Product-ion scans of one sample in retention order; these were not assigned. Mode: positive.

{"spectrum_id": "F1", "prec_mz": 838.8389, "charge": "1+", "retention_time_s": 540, "mz_array": [90.9770, 158.9643, 226.9516, 294.9404, 362.9258, 430.9110, 480.9916, 545.6687, 709.2613, 768.6705], "intensity_array": [23, 40, 100, 6, 23, 15, 3, 3, 3, 3]}

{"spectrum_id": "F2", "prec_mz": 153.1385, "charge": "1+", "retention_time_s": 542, "mz_array": [79.9972, 89.0025, 98.0078, 100.0143, 101.0118, 112.0184, 117.9599, 118.9679, 135.9702, 140.9757, 153.1387], "intensity_array": [1, 12, 3, 1, 2, 3, 4, 1, 2, 1, 100]}

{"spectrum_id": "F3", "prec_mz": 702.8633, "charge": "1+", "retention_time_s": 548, "mz_array": [90.9772, 158.9641, 226.9516, 294.9395, 362.9260, 430.9164], "intensity_array": [38, 50, 100, 6, 17, 4]}

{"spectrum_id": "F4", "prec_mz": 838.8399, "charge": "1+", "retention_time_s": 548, "mz_array": [90.9773, 158.9642, 226.9516, 294.9416, 362.9262, 414.1571, 430.9148], "intensity_array": [28, 37, 100, 5, 19, 2, 17]}

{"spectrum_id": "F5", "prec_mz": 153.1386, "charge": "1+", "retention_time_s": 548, "mz_array": [79.9972, 88.0046, 89.0025, 98.0076, 100.0148, 101.0115, 111.0670, 112.0182, 117.9599, 135.9701, 140.9754, 153.1387], "intensity_array": [1, 1, 11, 2, 1, 1, 1, 2, 4, 2, 1, 100]}

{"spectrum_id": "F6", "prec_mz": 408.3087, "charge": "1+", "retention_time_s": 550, "mz_array": [81.0192, 94.0268, 95.0350, 108.0422, 122.0581, 136.0733, 150.0889, 164.1046, 178.1202, 192.1358, 206.1165, 206.1514, 220.1687, 221.1752, 236.1615, 248.1618, 250.1778, 266.1726], "intensity_array": [100, 38, 4, 9, 10, 12, 19, 20, 22, 14, 3, 19, 5, 32, 8, 8, 97, 16]}

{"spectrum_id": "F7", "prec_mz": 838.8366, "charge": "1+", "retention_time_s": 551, "mz_array": [90.9772, 158.9642, 169.0888, 216.9396, 226.9515, 273.6954, 294.9400, 310.0146, 360.7870, 362.9261, 430.9145], "intensity_array": [25, 40, 2, 2, 100, 2, 6, 3, 2, 23, 15]}

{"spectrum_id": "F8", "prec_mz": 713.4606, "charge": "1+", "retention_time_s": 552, "mz_array": [94.8564, 95.9402, 123.0418, 161.0579, 228.1855, 243.1358, 292.7628, 397.2715, 411.2856, 423.4520, 439.2811, 497.3272, 713.4551], "intensity_array": [5, 5, 62, 10, 7, 13, 5, 100, 26, 5, 12, 13, 18]}

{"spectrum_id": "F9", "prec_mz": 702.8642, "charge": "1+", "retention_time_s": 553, "mz_array": [90.9772, 158.9641, 226.9515, 294.9384, 362.9265, 430.9138], "intensity_array": [42, 49, 100, 3, 21, 4]}

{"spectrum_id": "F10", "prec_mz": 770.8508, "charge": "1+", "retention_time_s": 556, "mz_array": [90.9772, 158.9642, 202.9584, 226.9515, 294.9386, 362.9266, 430.9139], "intensity_array": [32, 42, 2, 100, 3, 18, 7]}

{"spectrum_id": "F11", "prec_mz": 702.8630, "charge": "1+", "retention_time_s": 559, "mz_array": [90.9772, 158.9641, 226.9514, 294.9385, 362.9261, 430.9133], "intensity_array": [39, 53, 100, 4, 19, 5]}

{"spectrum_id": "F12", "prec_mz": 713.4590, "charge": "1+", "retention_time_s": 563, "mz_array": [90.9774, 101.9248, 123.0420, 164.0449, 228.1859, 243.1360, 256.2159, 297.2159, 299.2356, 305.7958, 397.2714, 411.2864, 439.2827, 497.3223, 620.6988, 713.4672], "intensity_array": [4, 4, 37, 4, 7, 5, 3, 4, 6, 4, 100, 15, 15, 12, 4, 9]}

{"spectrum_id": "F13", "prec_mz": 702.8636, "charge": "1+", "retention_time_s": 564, "mz_array": [90.9772, 158.9642, 226.9516, 294.9406, 362.9263, 430.9164], "intensity_array": [42, 49, 100, 3, 16, 4]}

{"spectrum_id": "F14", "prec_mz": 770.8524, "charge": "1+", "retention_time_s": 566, "mz_array": [90.9771, 158.9641, 226.9516, 294.9397, 362.9262, 430.9172], "intensity_array": [38, 53, 100, 4, 19, 9]}

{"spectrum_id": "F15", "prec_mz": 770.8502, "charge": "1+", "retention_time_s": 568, "mz_array": [90.9772, 158.9642, 226.9516, 294.9407, 362.9265, 430.9146, 637.7832], "intensity_array": [36, 49, 100, 5, 19, 9, 2]}

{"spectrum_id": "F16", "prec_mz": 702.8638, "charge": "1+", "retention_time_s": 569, "mz_array": [90.9772, 158.9641, 226.9515, 294.9398, 362.9258, 430.9138], "intensity_array": [37, 46, 100, 6, 17, 4]}

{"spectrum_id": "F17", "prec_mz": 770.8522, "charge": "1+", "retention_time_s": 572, "mz_array": [90.9772, 158.9642, 226.9516, 294.9396, 362.9268, 430.9143], "intensity_array": [35, 47, 100, 3, 21, 10]}

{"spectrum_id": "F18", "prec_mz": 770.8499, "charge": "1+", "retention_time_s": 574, "mz_array": [90.9772, 158.9642, 226.9516, 294.9415, 362.9263, 430.9135], "intensity_array": [38, 48, 100, 2, 16, 8]}

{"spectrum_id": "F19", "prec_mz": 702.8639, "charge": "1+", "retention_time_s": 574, "mz_array": [90.9772, 158.9642, 226.9516, 294.9387, 362.9265, 430.9138], "intensity_array": [38, 53, 100, 5, 20, 4]}

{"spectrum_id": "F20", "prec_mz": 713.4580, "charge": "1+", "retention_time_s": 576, "mz_array": [79.0388, 81.0329, 123.0419, 164.0448, 299.2341, 390.8795, 390.9335, 397.2715, 408.3219, 411.2877, 439.2799, 497.3231, 713.4548], "intensity_array": [6, 6, 76, 8, 8, 6, 7, 100, 6, 14, 17, 17, 20]}

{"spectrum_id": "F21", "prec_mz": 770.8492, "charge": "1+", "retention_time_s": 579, "mz_array": [90.9772, 158.9641, 226.9515, 294.9398, 362.9266, 430.9127], "intensity_array": [36, 48, 100, 3, 19, 9]}

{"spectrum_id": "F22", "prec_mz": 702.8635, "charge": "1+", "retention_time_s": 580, "mz_array": [90.9772, 158.9641, 226.9516, 294.9378, 362.9262, 430.9140], "intensity_array": [42, 48, 100, 4, 16, 4]}

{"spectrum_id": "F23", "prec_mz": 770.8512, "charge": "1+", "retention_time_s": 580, "mz_array": [90.9772, 158.9641, 226.9514, 294.9402, 362.9260, 430.9142], "intensity_array": [36, 47, 100, 4, 20, 9]}

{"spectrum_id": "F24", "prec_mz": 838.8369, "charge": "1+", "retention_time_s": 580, "mz_array": [90.9771, 158.9642, 226.9515, 294.9378, 362.9259, 430.9136], "intensity_array": [31, 44, 100, 6, 20, 15]}

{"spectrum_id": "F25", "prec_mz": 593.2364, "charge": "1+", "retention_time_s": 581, "mz_array": [82.9123, 104.8845, 104.9924, 135.0031, 138.8722, 142.9386, 184.8894, 252.8763, 268.1105, 304.9917, 320.8643, 373.2707, 388.8517, 457.2899, 473.2891, 513.2809, 593.2361], "intensity_array": [2, 2, 6, 3, 2, 32, 13, 17, 2, 26, 9, 9, 4, 4, 3, 5, 100]}

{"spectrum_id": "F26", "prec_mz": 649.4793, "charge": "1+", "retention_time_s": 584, "mz_array": [91.9468, 92.9937, 104.1039, 169.8179, 195.9705, 198.0465, 230.9153, 253.2369, 263.9583, 267.9986, 331.2255, 331.9462, 353.9283, 357.2386, 399.9347, 446.4792, 631.4693, 649.4802], "intensity_array": [2, 2, 2, 2, 11, 2, 2, 2, 17, 2, 5, 9, 3, 2, 6, 2, 3, 100]}

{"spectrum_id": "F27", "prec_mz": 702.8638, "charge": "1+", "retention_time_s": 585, "mz_array": [90.9772, 158.9641, 226.9514, 294.9387, 362.9259, 430.9138], "intensity_array": [40, 50, 100, 5, 19, 5]}

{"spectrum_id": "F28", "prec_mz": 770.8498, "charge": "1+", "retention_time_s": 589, "mz_array": [90.9771, 158.9641, 226.9515, 294.9386, 362.9260, 430.9129], "intensity_array": [38, 50, 100, 3, 19, 9]}

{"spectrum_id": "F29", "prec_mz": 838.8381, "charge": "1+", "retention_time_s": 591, "mz_array": [90.9772, 158.9642, 226.9515, 294.9393, 362.9259, 430.9141, 498.9007], "intensity_array": [30, 46, 100, 4, 23, 19, 2]}

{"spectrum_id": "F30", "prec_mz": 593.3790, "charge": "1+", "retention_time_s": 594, "mz_array": [107.0862, 142.9390, 184.8900, 243.0993, 252.8761, 253.8776, 253.9324, 289.8709, 304.9927, 320.8648, 347.4112, 373.2713, 593.3814], "intensity_array": [3, 4, 7, 35, 5, 4, 3, 3, 3, 4, 3, 100, 3]}

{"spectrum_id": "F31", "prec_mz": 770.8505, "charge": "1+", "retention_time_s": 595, "mz_array": [90.9772, 158.9642, 226.9515, 294.9381, 362.9265, 430.9133], "intensity_array": [34, 45, 100, 3, 17, 8]}

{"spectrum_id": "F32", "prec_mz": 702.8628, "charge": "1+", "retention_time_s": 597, "mz_array": [90.9772, 158.9642, 226.9516, 294.9387, 362.9262, 430.9126], "intensity_array": [39, 53, 100, 5, 21, 4]}

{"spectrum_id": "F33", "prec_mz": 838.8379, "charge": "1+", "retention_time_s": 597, "mz_array": [90.9772, 158.9642, 226.9516, 294.9386, 362.9267, 430.9139], "intensity_array": [30, 50, 100, 4, 22, 17]}

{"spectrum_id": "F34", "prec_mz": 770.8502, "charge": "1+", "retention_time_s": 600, "mz_array": [90.9772, 158.9641, 226.9515, 294.9385, 362.9261, 430.9134], "intensity_array": [38, 48, 100, 3, 17, 7]}

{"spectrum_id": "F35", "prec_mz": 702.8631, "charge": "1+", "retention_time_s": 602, "mz_array": [90.9772, 158.9641, 226.9515, 294.9383, 362.9263, 430.9135], "intensity_array": [35, 46, 100, 4, 16, 4]}

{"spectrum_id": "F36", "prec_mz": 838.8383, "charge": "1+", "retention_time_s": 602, "mz_array": [90.9772, 158.9641, 226.9514, 294.9389, 362.9261, 430.9133], "intensity_array": [32, 45, 100, 4, 22, 15]}

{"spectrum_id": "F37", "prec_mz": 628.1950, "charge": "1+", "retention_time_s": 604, "mz_array": [91.0579, 149.0450, 167.0554, 223.0637, 225.0430, 227.0224, 268.9785, 281.0507, 283.0305, 285.0098, 297.0831, 299.0618, 341.0185, 355.0701, 359.0286, 371.1015, 373.0811, 429.0891], "intensity_array": [45, 9, 11, 47, 35, 8, 12, 10, 5, 79, 5, 45, 4, 100, 29, 25, 5, 10]}

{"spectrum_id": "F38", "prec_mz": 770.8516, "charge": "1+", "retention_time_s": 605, "mz_array": [90.9772, 158.9641, 226.9516, 294.9387, 362.9263, 430.9146], "intensity_array": [39, 51, 100, 3, 19, 10]}

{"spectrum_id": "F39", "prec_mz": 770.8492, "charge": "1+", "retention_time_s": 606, "mz_array": [90.9772, 158.9641, 226.9514, 294.9381, 362.9264, 430.9142], "intensity_array": [41, 51, 100, 5, 21, 10]}

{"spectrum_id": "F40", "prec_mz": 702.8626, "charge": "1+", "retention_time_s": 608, "mz_array": [90.9772, 158.9641, 226.9515, 294.9390, 362.9263, 430.9135], "intensity_array": [41, 49, 100, 4, 17, 5]}

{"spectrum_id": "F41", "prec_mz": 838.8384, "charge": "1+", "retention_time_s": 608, "mz_array": [90.9771, 158.9641, 226.9516, 294.9398, 362.9262, 430.9139], "intensity_array": [28, 42, 100, 3, 23, 17]}

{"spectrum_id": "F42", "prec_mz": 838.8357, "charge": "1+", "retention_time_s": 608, "mz_array": [90.9772, 158.9642, 226.9515, 294.9384, 362.9261, 430.9131], "intensity_array": [27, 44, 100, 3, 20, 16]}

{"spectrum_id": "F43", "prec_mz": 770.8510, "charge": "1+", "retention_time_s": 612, "mz_array": [90.9772, 158.9642, 226.9515, 294.9388, 362.9263, 430.9131], "intensity_array": [36, 49, 100, 4, 19, 10]}

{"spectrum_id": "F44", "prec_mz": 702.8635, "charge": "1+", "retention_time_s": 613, "mz_array": [90.9772, 158.9641, 226.9515, 294.9388, 362.9260, 430.9134], "intensity_array": [37, 48, 100, 5, 18, 4]}

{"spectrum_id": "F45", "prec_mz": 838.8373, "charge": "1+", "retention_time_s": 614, "mz_array": [90.9771, 158.9641, 226.9514, 294.9381, 362.9263, 430.9134, 498.9021], "intensity_array": [29, 41, 100, 3, 20, 16, 2]}

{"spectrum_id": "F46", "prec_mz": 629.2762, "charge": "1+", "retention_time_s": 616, "mz_array": [91.0580, 93.0704, 223.0643, 249.9919, 285.0098, 286.0094, 300.0638, 351.2916, 356.0723, 440.8310, 629.2739], "intensity_array": [5, 4, 6, 4, 4, 6, 4, 4, 13, 4, 100]}

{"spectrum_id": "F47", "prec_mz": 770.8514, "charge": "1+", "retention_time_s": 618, "mz_array": [90.9772, 158.9642, 226.9515, 294.9387, 362.9265, 430.9137], "intensity_array": [36, 45, 100, 3, 21, 8]}

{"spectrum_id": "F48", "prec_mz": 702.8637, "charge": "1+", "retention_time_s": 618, "mz_array": [90.9772, 158.9642, 226.9516, 294.9391, 362.9262, 430.9141], "intensity_array": [40, 50, 100, 4, 18, 5]}

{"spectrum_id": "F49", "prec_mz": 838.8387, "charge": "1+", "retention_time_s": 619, "mz_array": [90.9772, 158.9642, 226.9516, 294.9382, 362.9262, 430.9141], "intensity_array": [32, 43, 100, 3, 22, 17]}

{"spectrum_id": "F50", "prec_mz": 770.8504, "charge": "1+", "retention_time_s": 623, "mz_array": [90.9772, 158.9642, 226.9515, 294.9388, 362.9261, 430.9146], "intensity_array": [37, 42, 100, 3, 23, 8]}

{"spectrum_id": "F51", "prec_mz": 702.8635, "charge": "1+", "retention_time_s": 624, "mz_array": [90.9772, 158.9641, 226.9515, 294.9380, 362.9265, 430.9140], "intensity_array": [41, 50, 100, 4, 19, 5]}

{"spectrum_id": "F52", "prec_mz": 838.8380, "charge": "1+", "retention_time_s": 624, "mz_array": [90.9772, 158.9642, 226.9515, 294.9390, 362.9263, 430.9138], "intensity_array": [30, 43, 100, 4, 20, 17]}

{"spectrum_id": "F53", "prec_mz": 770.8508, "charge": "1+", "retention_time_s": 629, "mz_array": [90.9772, 158.9641, 226.9515, 294.9385, 362.9267, 430.9142], "intensity_array": [34, 46, 100, 4, 17, 9]}

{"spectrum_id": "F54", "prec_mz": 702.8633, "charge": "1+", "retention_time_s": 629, "mz_array": [90.9772, 158.9641, 226.9514, 294.9386, 362.9261, 430.9135], "intensity_array": [37, 47, 100, 5, 18, 5]}

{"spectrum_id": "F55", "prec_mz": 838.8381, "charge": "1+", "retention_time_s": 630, "mz_array": [90.9772, 158.9641, 226.9515, 294.9392, 362.9262, 430.9136], "intensity_array": [30, 44, 100, 6, 23, 17]}

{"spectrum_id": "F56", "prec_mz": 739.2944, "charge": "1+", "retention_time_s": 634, "mz_array": [104.9928, 135.1168, 142.9387, 177.0135, 195.9717, 244.9706, 245.0646, 263.9588, 285.9396, 301.0915, 303.9519, 304.9923, 329.0848, 331.9474, 347.0948, 399.9333, 467.0446, 739.2949], "intensity_array": [2, 2, 31, 6, 2, 4, 3, 3, 2, 3, 2, 4, 9, 2, 31, 2, 59, 100]}

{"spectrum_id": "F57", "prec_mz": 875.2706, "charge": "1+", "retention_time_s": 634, "mz_array": [142.9386, 164.9206, 232.9078, 235.0265, 309.9999, 347.0948, 427.7396, 467.0456, 739.2950, 761.2700, 829.2620, 833.5930], "intensity_array": [9, 100, 34, 2, 3, 11, 2, 21, 41, 3, 4, 2]}

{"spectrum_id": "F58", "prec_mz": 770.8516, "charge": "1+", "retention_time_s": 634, "mz_array": [90.9772, 158.9642, 226.9516, 294.9396, 362.9263, 430.9135], "intensity_array": [36, 43, 100, 3, 17, 8]}

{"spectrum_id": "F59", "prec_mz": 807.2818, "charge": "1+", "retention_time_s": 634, "mz_array": [142.9386, 164.9206, 177.0141, 235.9638, 244.9711, 263.9583, 285.9403, 303.9503, 304.9924, 329.0847, 347.0943, 467.0446, 739.2949, 761.2750], "intensity_array": [21, 45, 3, 2, 3, 3, 4, 2, 2, 5, 19, 42, 100, 4]}

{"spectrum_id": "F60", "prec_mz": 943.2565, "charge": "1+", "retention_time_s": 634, "mz_array": [142.9389, 164.9205, 232.9078, 300.8940, 347.0947, 467.0451, 619.3432, 739.2903, 829.2665], "intensity_array": [3, 100, 49, 11, 4, 7, 3, 13, 3]}

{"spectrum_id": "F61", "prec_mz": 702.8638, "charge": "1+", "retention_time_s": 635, "mz_array": [90.9772, 158.9641, 226.9516, 294.9395, 362.9261, 430.9143], "intensity_array": [34, 49, 100, 3, 17, 4]}

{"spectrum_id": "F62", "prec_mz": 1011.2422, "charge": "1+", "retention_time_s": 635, "mz_array": [82.0433, 164.9207, 232.9079, 300.8963, 347.0948, 368.8831, 467.0461, 654.5688, 739.2929, 829.2568], "intensity_array": [2, 100, 37, 12, 5, 4, 6, 2, 10, 6]}

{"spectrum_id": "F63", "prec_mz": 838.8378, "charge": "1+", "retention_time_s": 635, "mz_array": [90.9771, 158.9641, 213.0752, 226.9515, 231.0328, 294.9400, 362.9264, 430.9139, 682.9457], "intensity_array": [25, 44, 2, 100, 2, 5, 27, 17, 2]}

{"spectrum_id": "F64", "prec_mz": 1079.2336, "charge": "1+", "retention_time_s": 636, "mz_array": [164.9206, 201.1279, 232.9079, 300.8959, 368.8827, 417.8401, 467.0478, 613.1699, 619.3464, 783.2390], "intensity_array": [100, 3, 65, 18, 7, 3, 4, 4, 5, 4]}

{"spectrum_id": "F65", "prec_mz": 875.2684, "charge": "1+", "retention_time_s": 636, "mz_array": [142.9386, 164.9206, 232.9080, 347.0947, 467.0462, 619.3422, 739.2953, 761.2726, 783.2523, 829.2631], "intensity_array": [10, 100, 35, 14, 19, 2, 43, 4, 4, 4]}

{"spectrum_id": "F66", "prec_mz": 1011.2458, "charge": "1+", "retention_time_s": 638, "mz_array": [91.9461, 164.9206, 218.0406, 232.9080, 267.0469, 300.8953, 347.0955, 368.8820, 467.0463, 739.2969, 786.2034, 829.2631], "intensity_array": [2, 100, 2, 45, 2, 10, 4, 6, 5, 9, 3, 6]}

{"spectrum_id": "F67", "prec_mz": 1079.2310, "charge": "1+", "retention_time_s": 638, "mz_array": [78.0125, 90.9775, 164.9206, 232.9078, 300.8950, 350.3086, 368.8823, 417.2996, 510.2877, 739.2851, 829.2632], "intensity_array": [2, 3, 100, 50, 14, 3, 8, 3, 4, 4, 4]}

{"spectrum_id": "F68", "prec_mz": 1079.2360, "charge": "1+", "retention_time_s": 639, "mz_array": [164.9207, 203.9129, 232.9081, 288.1757, 300.8956, 326.1375, 347.0979, 368.8848, 619.3480, 649.4698, 664.8949, 739.3004, 829.2634], "intensity_array": [100, 3, 58, 4, 26, 3, 4, 4, 4, 3, 4, 5, 7]}

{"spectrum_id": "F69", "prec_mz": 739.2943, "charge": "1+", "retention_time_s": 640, "mz_array": [104.9932, 107.0862, 121.1016, 142.9386, 177.0133, 195.9712, 244.9709, 245.0640, 263.9601, 267.0450, 301.0892, 304.9919, 329.0844, 331.9474, 347.0951, 421.9170, 467.0444, 739.2946], "intensity_array": [2, 2, 1, 30, 7, 1, 3, 2, 2, 1, 4, 5, 6, 2, 31, 1, 51, 100]}

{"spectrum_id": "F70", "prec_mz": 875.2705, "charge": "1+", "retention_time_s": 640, "mz_array": [142.9386, 164.9206, 232.9079, 329.0835, 347.0944, 467.0441, 739.2950, 761.2684, 783.2495, 829.2617], "intensity_array": [11, 100, 35, 3, 13, 19, 39, 3, 2, 3]}

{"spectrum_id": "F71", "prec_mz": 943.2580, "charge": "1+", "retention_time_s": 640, "mz_array": [164.9206, 232.9080, 285.9391, 300.8958, 347.0961, 467.0466, 619.3433, 739.2987, 761.2762, 783.2601, 829.2592], "intensity_array": [100, 43, 2, 11, 8, 7, 3, 16, 3, 2, 5]}

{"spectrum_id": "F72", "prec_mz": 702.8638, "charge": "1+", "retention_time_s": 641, "mz_array": [90.9772, 158.9642, 226.9516, 294.9399, 362.9258, 430.9174], "intensity_array": [38, 51, 100, 4, 17, 3]}

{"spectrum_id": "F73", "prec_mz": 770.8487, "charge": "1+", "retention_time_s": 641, "mz_array": [90.9772, 91.9524, 158.9641, 226.9517, 294.9398, 362.9265, 377.9143, 430.9118], "intensity_array": [38, 3, 53, 100, 3, 24, 2, 11]}

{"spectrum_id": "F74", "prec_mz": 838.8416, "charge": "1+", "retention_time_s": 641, "mz_array": [90.9772, 158.9641, 226.9515, 294.9390, 359.7737, 362.9267, 430.9131, 498.9002, 798.1639, 799.5554], "intensity_array": [32, 48, 100, 4, 2, 24, 17, 3, 3, 3]}

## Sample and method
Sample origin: Stachytarpheta cayennensis
Instrument: Q Exactive
This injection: extract: methanol-water (4:1); latitude and longitude as deposited: 21.64 N, 158.07 W; method: C18 reverse phase, positive mode, Q Exactive; material: plant
Project: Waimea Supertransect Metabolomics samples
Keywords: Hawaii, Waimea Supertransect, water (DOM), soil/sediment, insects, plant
